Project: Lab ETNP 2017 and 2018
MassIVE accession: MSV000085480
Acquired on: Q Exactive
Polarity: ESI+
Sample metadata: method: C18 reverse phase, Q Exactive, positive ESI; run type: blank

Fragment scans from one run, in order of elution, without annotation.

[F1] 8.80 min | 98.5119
79.0545 93
81.0699 100

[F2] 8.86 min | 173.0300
99.0033 14
122.0192 62
132.0036 13
150.0142 100
173.0300 6

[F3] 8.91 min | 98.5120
98.0607 24
98.0714 100
98.0968 12
98.9843 9

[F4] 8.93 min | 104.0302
81.0145 100
90.0196 72

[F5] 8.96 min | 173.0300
99.0033 12
122.0192 68
132.0035 14
150.0142 100
173.0301 6

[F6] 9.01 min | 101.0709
87.2603 4
92.3335 5
101.0710 100

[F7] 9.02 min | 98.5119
79.0545 100
81.0699 86
82.0287 62

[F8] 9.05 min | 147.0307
97.0076 6
122.0192 6
123.9644 8
124.0149 100
142.0254 15
147.0310 11

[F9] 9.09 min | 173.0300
99.0032 12
122.0192 64
132.0034 14
150.0142 100
173.0301 6

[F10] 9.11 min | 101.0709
75.2336 4
92.6055 5
101.0709 100

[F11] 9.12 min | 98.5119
98.0609 20
98.0713 100
98.0966 8
98.9843 15

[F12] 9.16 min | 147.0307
97.0076 7
122.0194 5
123.9644 8
124.0149 100
142.0255 16
147.0310 10

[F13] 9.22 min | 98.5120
79.0540 100

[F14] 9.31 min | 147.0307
97.0076 7
122.0192 6
123.9644 8
124.0149 100
142.0255 18
147.0310 11

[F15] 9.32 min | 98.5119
81.0699 100

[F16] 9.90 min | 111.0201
83.0605 6
88.0043 100
88.0232 18
97.0095 68

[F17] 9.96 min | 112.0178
88.0043 13
89.0020 100
97.0097 4
98.0073 89
107.0126 6

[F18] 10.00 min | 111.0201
83.0605 6
88.0043 100
97.0095 92
106.0148 9
111.0203 4

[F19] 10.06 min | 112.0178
88.0044 5
89.0020 100
98.0073 70
112.0176 4

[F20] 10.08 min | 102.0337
79.0180 100
88.0232 71
97.0285 4

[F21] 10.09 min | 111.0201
83.0604 7
88.0043 100
97.0095 87
106.0146 7
111.0203 5

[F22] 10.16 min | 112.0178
88.0042 9
89.0019 100
97.0094 5
98.0073 78

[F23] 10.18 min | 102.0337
79.0180 100
88.0232 73

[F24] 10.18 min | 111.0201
83.0605 8
88.0043 100
97.0095 77
106.0148 7

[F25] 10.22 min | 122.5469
79.0180 100
88.0232 64

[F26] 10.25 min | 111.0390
83.0605 8
88.0043 100
97.0095 81
106.0145 6

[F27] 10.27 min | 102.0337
79.0180 100
88.0232 75
97.0285 4

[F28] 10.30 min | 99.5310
79.0548 53
82.0291 62
83.0860 100

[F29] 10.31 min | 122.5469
79.0180 100
88.0232 68

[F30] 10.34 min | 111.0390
83.0604 10
88.0042 100
97.0095 67
106.0147 4

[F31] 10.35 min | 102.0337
79.0180 100
88.0232 78

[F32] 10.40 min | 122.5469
79.0180 100
88.0232 69
97.0285 4

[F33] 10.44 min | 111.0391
83.0605 12
87.0043 4
88.0043 100
97.0096 74
106.0150 5

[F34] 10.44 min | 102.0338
79.0181 100
85.0286 5
88.0233 66

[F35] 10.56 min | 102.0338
79.0181 100
88.0234 41

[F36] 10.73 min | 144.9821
100.1121 89
103.9556 10
121.9662 100
144.9822 13

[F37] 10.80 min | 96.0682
81.0449 21
96.0683 100

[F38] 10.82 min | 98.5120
81.0449 100
82.0653 10

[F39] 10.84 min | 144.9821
100.1121 73
103.9556 10
121.9662 100
144.9823 13

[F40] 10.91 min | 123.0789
81.0448 4
82.0527 100
123.0797 24

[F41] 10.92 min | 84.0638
83.0605 2
84.0445 100
84.0559 51
84.0639 55
84.0808 11

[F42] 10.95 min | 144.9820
100.1121 57
103.9555 10
121.9661 100
144.9821 13

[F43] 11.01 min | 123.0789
82.0527 100
123.0794 16

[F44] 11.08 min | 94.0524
79.0294 15
84.0321 7
90.0221 6
94.0528 100

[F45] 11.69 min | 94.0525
78.0669 3
79.0293 16
83.0243 4
84.0320 10
94.0527 100

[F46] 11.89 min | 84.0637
83.0606 4
84.0446 51
84.0560 68
84.0639 100
84.0808 24

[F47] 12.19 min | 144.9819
103.9555 10
121.9661 100
144.9821 14

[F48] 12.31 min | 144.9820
103.9555 11
121.9661 100
144.9821 15

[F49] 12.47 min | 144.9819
103.9555 10
121.9661 100
144.9821 15

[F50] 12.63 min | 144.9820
103.9555 10
121.9661 100
144.9821 13

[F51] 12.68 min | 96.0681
81.0449 25
96.0682 100

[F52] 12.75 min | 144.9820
103.9555 11
121.9661 100
144.9821 13

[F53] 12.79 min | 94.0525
79.0292 13
84.0321 5
94.0528 100

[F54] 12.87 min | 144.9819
103.9555 10
121.9662 100
144.9821 13

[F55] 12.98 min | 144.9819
103.9555 11
121.9661 100
144.9821 14

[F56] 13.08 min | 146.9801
105.9537 10
123.9643 100
146.9802 14

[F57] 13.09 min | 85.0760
84.9113 38
84.9597 5
85.0397 100
85.0761 57

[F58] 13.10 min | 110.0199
77.9987 38
87.0039 100
90.9474 5

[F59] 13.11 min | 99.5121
79.0545 100

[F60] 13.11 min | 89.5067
75.4963 5
77.9988 9
87.0041 100

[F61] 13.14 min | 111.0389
87.0041 12
88.0042 100
97.0095 42

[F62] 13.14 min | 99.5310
79.0543 52
82.0651 46
83.0244 100
83.0856 61

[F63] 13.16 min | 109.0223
77.0012 13
86.0064 100
88.9523 5
95.0116 5
98.0134 6

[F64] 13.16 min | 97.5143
80.0496 28
86.0062 25
90.9477 100

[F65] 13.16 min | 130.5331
77.9988 30
87.0039 100
110.0198 6
113.9634 78

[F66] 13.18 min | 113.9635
81.9960 12
90.9477 22
91.0011 100
100.0060 17
108.9582 7
113.9637 9

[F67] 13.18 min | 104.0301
81.0145 100
90.0196 59

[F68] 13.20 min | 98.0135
87.0042 100
90.9477 63

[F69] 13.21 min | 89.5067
75.4961 5
77.9990 8
87.0041 100

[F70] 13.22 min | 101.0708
78.2556 4
83.6901 5
97.8740 4
101.0710 100

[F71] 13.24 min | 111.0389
79.0180 10
87.0041 17
88.0042 100
88.0231 18
97.0095 46

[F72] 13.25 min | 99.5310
79.0543 48
82.0289 59
82.0655 46
83.0242 100

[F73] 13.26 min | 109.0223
77.0012 8
86.0064 100
88.9523 4
95.0117 10
98.0134 4

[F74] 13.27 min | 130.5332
77.9989 13
87.0040 100
96.0092 6
113.9636 56
